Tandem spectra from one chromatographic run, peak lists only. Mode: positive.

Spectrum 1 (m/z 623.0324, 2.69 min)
Mass;Abund
289.9436;6
331.9568;6
349.9666;4
351.9617;5
393.9722;12
413.9749;8
415.9727;9
455.9846;10
457.9832;3
475.9946;12
477.9885;27
540.0063;72
541.0073;8
558.0165;22
559.0167;6
623.0322;100

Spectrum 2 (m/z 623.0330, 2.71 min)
Mass;Abund
289.9415;3
290.9262;6
292.9301;3
331.9548;9
351.9635;8
353.9599;5
393.9698;18
413.9774;12
415.9745;8
455.9893;10
457.9844;6
475.9969;15
477.9915;27
478.9808;4
540.0065;72
541.0105;6
558.0151;26
623.0328;100

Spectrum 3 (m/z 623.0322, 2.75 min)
Mass;Abund
289.9456;5
331.9524;7
333.9455;4
351.9589;6
373.9659;4
393.9723;14
395.9660;4
413.9781;16
415.9733;13
455.9871;15
475.9941;25
477.9887;28
540.0065;87
541.0124;10
558.0163;28
559.0154;5
623.0336;100

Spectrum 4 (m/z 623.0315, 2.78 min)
Mass;Abund
291.9407;4
329.9579;4
331.9539;6
351.9601;6
393.9691;16
395.9689;3
413.9804;15
415.9716;10
416.9528;4
455.9900;12
457.9860;7
475.9946;15
477.9900;29
540.0076;74
541.0067;9
558.0187;28
559.0161;4
623.0337;100

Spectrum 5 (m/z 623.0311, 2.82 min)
Mass;Abund
125.9912;4
269.9418;4
274.9301;5
329.9641;5
331.9524;9
337.1008;5
351.9642;5
353.9567;4
393.9706;18
395.9669;5
413.9761;12
415.9728;11
455.9885;14
475.9894;17
477.9883;35
540.0062;91
541.0063;9
558.0156;23
623.0320;100

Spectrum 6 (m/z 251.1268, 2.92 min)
Mass;Abund
97.0675;9
105.0689;7
122.0596;5
123.0599;5
123.0816;9
148.0766;9
149.0867;18
150.0894;6
179.1320;15
192.1411;5
193.0886;6
206.1538;100
207.1591;21
234.1502;23
251.1275;8

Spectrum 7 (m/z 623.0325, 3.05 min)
Mass;Abund
146.0248;25
177.0672;25
248.9858;5
252.0676;4
287.9479;4
289.9464;6
290.9295;4
311.1057;22
331.9566;10
341.1595;4
351.9576;8
393.9696;16
395.9668;5
413.9792;14
415.9760;13
455.9868;14
457.9844;7
475.9960;16
477.9883;29
478.9855;6
540.0069;83
541.0120;13
558.0156;30
623.0311;100

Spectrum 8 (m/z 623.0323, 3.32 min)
Mass;Abund
274.9351;4
289.9440;5
290.9267;4
331.9545;7
351.9588;8
353.9556;7
393.9704;19
395.9706;4
413.9743;10
415.9752;8
455.9880;11
457.9825;7
475.9940;15
477.9918;29
478.9874;5
540.0066;83
541.0098;10
558.0139;26
623.0328;100

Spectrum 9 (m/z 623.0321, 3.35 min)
Mass;Abund
289.9436;5
290.9238;4
309.9524;3
331.9547;5
351.9653;4
353.9595;4
373.9650;3
393.9712;15
413.9782;8
415.9716;7
455.9880;12
475.9932;12
477.9899;26
478.9832;4
540.0057;73
541.0101;10
558.0169;27
559.0157;4
623.0328;100

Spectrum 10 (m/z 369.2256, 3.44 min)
Mass;Abund
119.0848;9
123.0802;12
138.0501;5
139.0728;5
140.1081;6
149.0948;4
165.0551;5
181.0884;4
183.0671;8
195.1063;8
197.0793;7
203.0994;5
205.1279;4
209.0789;15
214.1265;4
218.0900;8
221.1322;4
225.0705;4
237.1064;7
253.1434;4
255.1161;5
295.1452;4
309.1688;9
313.0356;5
349.2050;5
353.1943;4
367.1667;9
367.2081;20
369.2267;100

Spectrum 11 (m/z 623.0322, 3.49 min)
Mass;Abund
254.0818;17
287.9502;4
289.9430;6
291.9404;4
331.9547;6
351.9619;6
353.9502;4
369.2220;4
393.9703;15
413.9757;15
415.9739;12
455.9881;15
457.9840;6
475.9910;15
476.9921;3
477.9896;24
478.9867;4
540.0057;68
541.0098;10
558.0172;23
559.0168;4
623.0319;100

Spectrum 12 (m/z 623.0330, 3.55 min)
Mass;Abund
209.0789;4
269.9381;5
287.0883;13
288.0939;5
289.9452;7
311.9464;4
331.9540;8
333.9496;4
351.9597;5
357.1615;4
365.1923;4
393.9728;16
413.9784;13
415.9730;13
455.9857;10
457.9833;5
475.9917;16
477.9899;31
540.0062;85
541.0105;11
558.0182;31
559.0167;4
623.0308;100

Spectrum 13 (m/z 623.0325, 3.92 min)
Mass;Abund
289.9422;5
290.9272;4
331.9506;8
351.2185;7
351.9568;5
353.9568;4
393.9710;16
413.9768;10
415.9736;10
455.9913;14
457.9846;5
475.9919;20
476.9935;4
477.9874;29
540.0066;82
541.0081;6
558.0199;21
559.0223;4
623.0325;100

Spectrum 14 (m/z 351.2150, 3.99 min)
Mass;Abund
109.0643;1
121.1019;1
123.0829;2
165.0544;2
200.0477;2
201.0538;3
215.0128;2
215.0742;1
227.0711;3
228.0426;8
228.0742;1
229.0517;9
230.0553;2
237.1128;1
243.0652;10
244.0736;9
245.0795;3
255.0640;4
256.0722;9
257.0455;20
258.0491;3
271.0618;10
272.0688;100
273.0724;22
274.0785;4
284.0315;10
285.0385;2
287.0919;29
288.0965;5
299.0569;58
300.0603;12
301.0654;2
349.1999;2
351.2142;5

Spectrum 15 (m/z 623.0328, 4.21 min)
Mass;Abund
232.1687;7
287.9477;4
289.9461;8
290.9286;5
329.9617;5
331.9553;9
335.2227;9
349.9623;4
353.9555;5
393.9685;18
413.9756;9
415.9697;11
455.9893;16
457.9794;7
475.9954;17
477.9899;35
540.0051;94
541.0115;7
558.0157;33
623.0324;100

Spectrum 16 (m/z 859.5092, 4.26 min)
Mass;Abund
144.0663;3
156.0662;1
170.0453;4
170.0841;2
175.1488;2
187.1500;3
188.0562;6
210.1136;8
213.1658;2
215.1790;2
226.1096;1
227.1799;2
241.1957;2
243.2102;2
304.1562;1
340.1901;2
342.2075;1
358.2044;1
384.2537;26
385.2578;6
394.2391;13
395.2424;4
412.2491;38
413.2527;11
414.2548;2
429.2111;1
430.2596;100
431.2626;29
432.2660;4
452.2412;8
453.2450;2

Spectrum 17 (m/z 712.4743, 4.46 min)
Mass;Abund
72.0822;5
112.0745;2
137.0571;2
140.0711;33
141.0761;2
211.1449;27
212.1491;3
239.1398;83
240.1431;9
299.1712;4
310.2148;16
311.2171;4
318.2998;6
323.2800;2
338.2083;100
339.2114;21
340.2185;2
398.2422;17
399.2456;4
434.3499;40
435.3525;11
436.3574;2
466.2673;8
467.2634;2
519.4017;10
520.4037;4
551.3193;20
552.3232;6
604.4558;20
605.4585;8
636.3721;21
637.3734;6
638.3776;2
689.5081;31
690.5105;12
691.5127;3

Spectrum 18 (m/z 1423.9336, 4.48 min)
Mass;Abund
239.0750;1
412.2510;2
430.2650;2
431.2549;1
452.2394;3
453.2435;1
563.1521;1
1423.9327;100

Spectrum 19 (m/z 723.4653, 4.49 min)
Mass;Abund
239.1423;1
253.1972;1
295.1498;1
452.2414;100
453.2465;27
454.2481;5
723.4675;21

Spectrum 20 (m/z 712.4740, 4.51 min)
Mass;Abund
72.0826;2
112.0770;1
123.0391;2
137.0965;2
140.0713;4
193.0845;2
209.0778;1
211.1436;5
239.1413;18
240.1458;3
267.1209;2
310.2125;7
338.2073;17
339.2125;5
341.1612;2
350.1790;3
351.1802;2
383.1752;2
397.1767;2
398.2437;2
434.3472;8
435.3487;2
452.2422;100
453.2451;33
454.2473;6
466.2614;2
467.2692;3
468.2146;2
519.3948;2
551.3194;4
604.4520;5
605.4614;2
636.3763;3
637.3726;4
689.5057;5
690.5085;8

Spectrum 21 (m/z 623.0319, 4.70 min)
Mass;Abund
123.0421;5
125.9932;5
209.0781;4
267.1242;5
289.9447;6
290.9318;5
295.1523;5
311.1472;4
311.9446;5
329.9599;5
331.9521;8
333.9494;4
335.2209;7
351.9594;6
353.9530;6
393.9693;19
413.9781;15
415.9677;11
455.9906;17
457.9881;6
475.9931;18
476.9951;5
477.9924;31
540.0068;88
541.0048;12
558.0159;31
559.0245;6
623.0313;100

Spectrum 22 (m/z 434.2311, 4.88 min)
Mass;Abund
81.0714;6
95.0894;8
97.0667;12
99.0447;8
109.0652;12
113.0594;5
119.0876;9
121.1019;8
123.0455;8
123.0851;6
123.1166;7
126.0408;6
135.0806;10
135.1191;9
137.0983;6
152.0812;6
163.1522;6
166.0923;6
169.0926;9
207.1231;6
210.0338;7
231.1734;6
276.1424;5
281.1861;13
282.1043;7
283.1995;10
307.1513;6
312.2187;5
319.1942;8
340.3237;6
406.2444;7
415.2770;8
416.2225;14
431.2679;8
432.2282;6
434.2322;100

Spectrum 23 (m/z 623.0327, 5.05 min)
Mass;Abund
111.0792;4
123.0427;11
123.0810;8
125.9912;5
179.0709;5
181.0832;5
193.0875;4
237.1070;4
248.9781;6
251.1272;5
269.9367;4
295.1201;5
295.1545;4
323.1487;7
331.9521;13
351.9637;6
352.9404;4
365.1919;4
391.9767;5
393.9714;24
413.9758;12
415.9749;17
416.9616;4
455.9872;19
475.9879;19
477.9952;24
478.9957;5
540.0052;77
541.0135;12
558.0178;25
621.4346;4
623.0301;100

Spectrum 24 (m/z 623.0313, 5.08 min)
Mass;Abund
121.0617;4
179.0706;4
179.1061;4
181.0825;5
193.0854;4
197.0793;4
223.0932;7
251.0718;5
251.1256;3
269.9332;5
289.9454;7
295.1522;4
311.1494;4
321.2370;4
325.1622;5
327.1425;4
329.1701;4
331.9551;6
349.9613;4
351.9618;7
353.9555;6
393.9681;13
413.9754;11
415.9730;12
455.9883;14
456.9958;5
457.9770;5
475.9950;12
477.9927;27
478.9947;4
540.0075;80
541.0120;12
558.0171;28
559.0252;4
621.4188;10
623.0353;100

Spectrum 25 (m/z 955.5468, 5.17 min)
Mass;Abund
197.1636;10
199.1087;25
225.1614;13
277.1548;30
278.1621;8
300.1935;73
301.1952;11
312.1914;10
318.1836;20
346.1776;86
347.1805;17
360.1931;44
397.2451;25
398.2502;8
443.2266;8
445.2457;100
446.2487;32
482.2975;23
483.3023;11
528.2856;25
539.3195;17
542.3011;23
543.3033;8
558.2901;8
587.3174;13
624.3709;31
625.3784;12
638.3864;21
671.3779;7
672.3757;7
756.4254;14
757.4261;7
841.4789;22
842.4827;13
912.5075;8
913.5300;7

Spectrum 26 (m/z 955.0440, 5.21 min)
Mass;Abund
123.0419;10
137.0570;11
179.0661;9
197.1671;11
199.1101;26
211.0966;10
277.1574;24
300.1924;61
313.1876;9
318.1812;18
346.1766;75
347.1785;12
360.1897;39
361.1923;11
397.2447;26
445.2443;100
446.2504;17
457.2471;11
467.2485;9
468.2807;11
482.2954;17
483.2956;13
539.3184;12
542.2931;47
543.2954;11
587.3170;11
624.3725;27
625.3713;11
638.3809;10
671.3735;9
672.3705;8
756.4301;14
826.4061;19
841.4791;32
842.4808;17
953.4772;9

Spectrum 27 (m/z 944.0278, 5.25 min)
Mass;Abund
120.0808;2
199.1080;18
261.1234;3
263.1399;100
264.1428;18
277.1556;3
312.1926;4
318.1811;10
319.1853;2
327.2026;3
346.1775;47
347.1793;10
360.1928;20
361.1956;4
397.2433;11
398.2463;3
445.2456;74
446.2479;19
457.2494;4
468.2807;6
539.3195;13
540.3209;4
542.2976;14
543.2999;4
601.3340;6
602.3370;4
638.3866;36
639.3903;12
640.3917;3
686.3864;3
756.4288;10
757.4338;3
841.4819;13
842.4855;6
912.5169;6
913.5180;3

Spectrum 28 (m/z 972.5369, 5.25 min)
Mass;Abund
199.1076;15
231.1503;12
259.1445;11
261.1229;10
300.1935;10
318.1831;15
334.1765;100
335.1804;16
346.1776;92
347.1795;13
360.1913;34
361.1968;8
397.2459;21
431.2319;10
443.2302;10
445.2451;99
446.2469;30
504.2819;6
516.2822;22
517.2841;5
528.2847;24
529.2859;8
539.3175;16
542.2982;34
543.3033;10
587.3185;8
624.3694;12
638.3882;33
639.3876;10
672.3742;7
756.4338;13
757.4323;8
841.4783;19
842.4866;11
863.4565;9
912.5220;6

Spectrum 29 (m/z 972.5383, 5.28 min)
Mass;Abund
120.0813;5
199.1080;16
231.1493;11
259.1456;9
261.1242;12
312.1941;6
318.1816;10
334.1770;100
335.1798;19
346.1768;58
347.1800;11
360.1922;54
361.1952;13
397.2456;19
398.2463;6
445.2448;93
446.2489;24
457.2449;11
468.2836;8
516.2820;30
517.2860;8
539.3193;13
540.3219;5
542.2980;50
543.3010;16
587.3188;9
624.3708;40
625.3741;13
756.4278;15
757.4315;6
841.4819;25
842.4829;11
875.4648;8
876.4670;5
912.5178;13
913.5216;6

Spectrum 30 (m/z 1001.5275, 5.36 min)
Mass;Abund
115.0768;9
139.0752;8
181.0830;8
253.1116;10
284.1625;10
309.1661;9
318.1879;9
334.1763;22
337.1672;8
346.1746;32
347.1816;16
360.1899;9
367.1768;8
391.2301;8
427.1969;9
445.2417;33
446.2500;16
513.2619;10
516.2825;9
525.2999;21
526.3023;8
538.2604;31
539.2677;13
555.2892;8
595.3189;9
738.4153;26
788.4626;12
810.4419;42
811.4499;22
897.4544;17
898.4626;12
936.5372;13
998.0103;8
998.5163;23
999.5345;16
1001.5246;100

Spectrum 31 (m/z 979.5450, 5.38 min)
Mass;Abund
123.0424;8
199.1083;14
223.1063;8
231.1494;18
259.1473;8
261.1260;12
318.1783;7
332.1977;8
334.1775;100
335.1816;27
346.1755;50
347.1789;8
360.1915;60
361.1928;15
397.2440;10
431.2336;7
445.2452;68
446.2509;23
457.2411;11
459.2630;20
460.2657;10
468.2837;9
516.2836;30
517.2833;14
539.3201;12
542.2971;26
543.2968;8
624.3770;10
638.3879;35
639.3910;7
756.4370;10
757.4224;7
841.4827;16
876.4725;8
912.5215;9
979.5441;7

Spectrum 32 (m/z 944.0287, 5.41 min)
Mass;Abund
84.0822;7
120.0816;4
199.1085;14
261.1253;4
277.1557;100
278.1593;17
312.1919;4
313.1885;3
318.1823;9
346.1772;42
347.1817;9
360.1928;23
361.1943;5
397.2472;14
398.2458;3
445.2455;58
446.2482;18
447.2491;3
457.2447;6
459.2605;8
460.2635;3
468.2830;6
539.3183;10
542.2969;16
543.3013;6
587.3198;5
624.3707;34
625.3747;10
626.3784;3
672.3716;4
756.4293;8
757.4345;3
841.4824;12
842.4854;6
912.5159;6
913.5167;4

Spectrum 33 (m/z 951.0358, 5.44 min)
Mass;Abund
84.0827;2
120.0806;2
199.1090;8
261.1239;5
277.1555;100
278.1584;20
312.1909;3
318.1825;6
327.2018;2
346.1772;40
347.1787;6
360.1923;17
361.1979;4
397.2463;10
398.2491;3
445.2457;56
446.2475;15
447.2461;2
457.2428;4
459.2602;9
460.2595;3
468.2849;5
539.3199;8
540.3221;2
542.2973;13
543.3026;4
601.3336;6
638.3870;30
639.3901;8
640.3939;3
686.3878;2
756.4291;5
757.4312;3
841.4810;12
842.4824;5
912.5162;6

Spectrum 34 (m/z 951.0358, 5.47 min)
Mass;Abund
84.0817;5
120.0821;3
199.1082;15
261.1231;5
277.1558;100
278.1586;19
294.1827;3
312.1914;5
318.1805;10
327.2023;3
346.1769;52
347.1799;8
360.1923;19
361.1934;5
397.2448;13
398.2487;3
445.2454;63
446.2479;18
447.2506;4
457.2457;4
459.2608;8
460.2639;3
468.2847;5
539.3180;13
540.3235;4
542.2976;14
543.3012;5
601.3303;7
638.3872;32
639.3903;12
686.3837;3
756.4287;8
757.4329;3
841.4834;11
842.4818;6
912.5182;5

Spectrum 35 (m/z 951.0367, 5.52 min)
Mass;Abund
84.0828;10
123.0428;8
123.0807;10
137.0595;9
181.0880;9
193.0812;7
197.0792;14
199.1103;16
251.1278;13
253.1369;7
277.1564;100
278.1606;26
318.1853;15
325.1583;9
327.1459;8
346.1792;36
347.1788;7
360.1919;24
361.1962;11
367.1717;10
397.2487;22
398.2503;7
445.2463;66
446.2449;12
459.2591;19
468.4625;8
502.2698;7
515.2576;7
539.3204;10
543.2952;10
624.3678;20
638.3973;15
639.3871;10
686.3774;9
841.4839;11
949.4796;10

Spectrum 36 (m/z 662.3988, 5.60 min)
Mass;Abund
111.0816;2
121.1013;2
123.0420;5
123.0805;4
137.0580;3
138.0665;2
139.0764;2
169.0885;2
179.1065;2
181.0844;3
195.0974;3
197.0808;3
197.1186;2
209.0781;3
221.1177;2
236.1293;2
251.1299;4
255.1190;3
255.1553;1
277.1436;2
283.1191;2
285.1349;2
291.1574;2
309.1702;2
323.1476;2
325.1609;2
329.1598;3
333.1989;1
335.2169;2
336.1815;2
361.2689;3
399.2019;2
433.3060;2
549.3153;4
659.4067;2
662.3977;100

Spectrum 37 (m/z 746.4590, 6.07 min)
Mass;Abund
121.0623;2
123.0416;3
123.0830;1
137.0561;3
181.0835;2
193.0856;2
195.0998;2
197.0783;3
209.0791;3
223.0935;2
251.1261;2
253.1061;2
253.1376;1
255.1200;4
269.1398;1
295.1499;2
309.1708;1
311.1549;2
325.1597;1
329.1563;2
339.2922;4
369.3010;2
385.1859;2
387.2020;1
403.3192;4
409.1870;2
434.2285;2
443.2200;1
450.2281;2
455.2224;1
468.2400;2
469.2410;2
486.2436;2
743.4128;1
744.4415;4
746.4595;100

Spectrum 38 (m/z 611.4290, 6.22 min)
Mass;Abund
123.0412;17
123.0798;4
123.1163;4
137.0573;9
165.0518;5
177.0908;5
181.0851;13
195.1031;5
197.0822;4
209.0766;6
222.1242;4
223.0977;5
237.1116;9
251.1262;7
253.1071;4
255.1196;9
263.1248;4
267.1197;4
295.1547;8
299.1994;100
300.2022;21
301.2154;5
309.1349;5
311.1483;6
313.1635;5
317.2104;10
323.1470;6
329.1598;5
332.1161;4
333.2075;4
335.2196;65
336.2226;15
351.1811;4
595.4371;4
609.3540;5
611.4284;56

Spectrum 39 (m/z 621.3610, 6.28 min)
Mass;Abund
123.0422;1
123.0800;1
137.0564;1
179.0669;1
181.0827;1
195.1025;1
197.0798;1
209.0764;1
223.0974;1
235.1308;1
237.1104;1
277.1470;1
281.1358;1
309.1261;1
309.1707;1
323.1505;1
329.1597;1
351.9594;1
393.9768;1
413.9823;1
415.9757;1
455.9856;1
475.9920;1
477.9896;2
519.2957;3
520.2973;2
521.3083;6
522.3150;2
540.0067;6
558.0208;2
565.2980;2
566.3002;1
618.3598;1
619.3688;1
619.4416;2
621.3610;100

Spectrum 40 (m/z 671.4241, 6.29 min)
Mass;Abund
123.0416;15
137.0583;10
166.0963;4
177.0894;6
179.0697;4
181.0827;9
183.0652;4
193.0856;5
195.0980;9
197.0776;5
209.0801;10
211.0947;4
223.0946;8
237.1110;10
255.1225;14
279.1186;4
279.1590;4
295.1540;6
311.1478;5
329.1566;6
351.1774;4
353.1541;4
360.2156;84
361.2191;16
369.1884;5
375.1954;6
381.1905;6
383.1646;5
407.2423;87
408.2433;21
409.2483;6
443.2109;5
449.2678;5
450.2676;7
604.3813;9
671.4254;100

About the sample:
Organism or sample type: Ochroconis constricta
MS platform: impact HD
Study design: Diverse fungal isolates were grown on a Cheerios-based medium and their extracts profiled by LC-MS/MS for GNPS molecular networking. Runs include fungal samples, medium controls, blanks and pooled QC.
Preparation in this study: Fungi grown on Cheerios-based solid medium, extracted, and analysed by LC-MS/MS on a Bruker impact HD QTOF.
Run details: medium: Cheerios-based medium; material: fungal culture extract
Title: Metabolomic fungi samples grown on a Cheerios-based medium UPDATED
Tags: Metabolomic, fungi, Microbes, Cheerios
Accession: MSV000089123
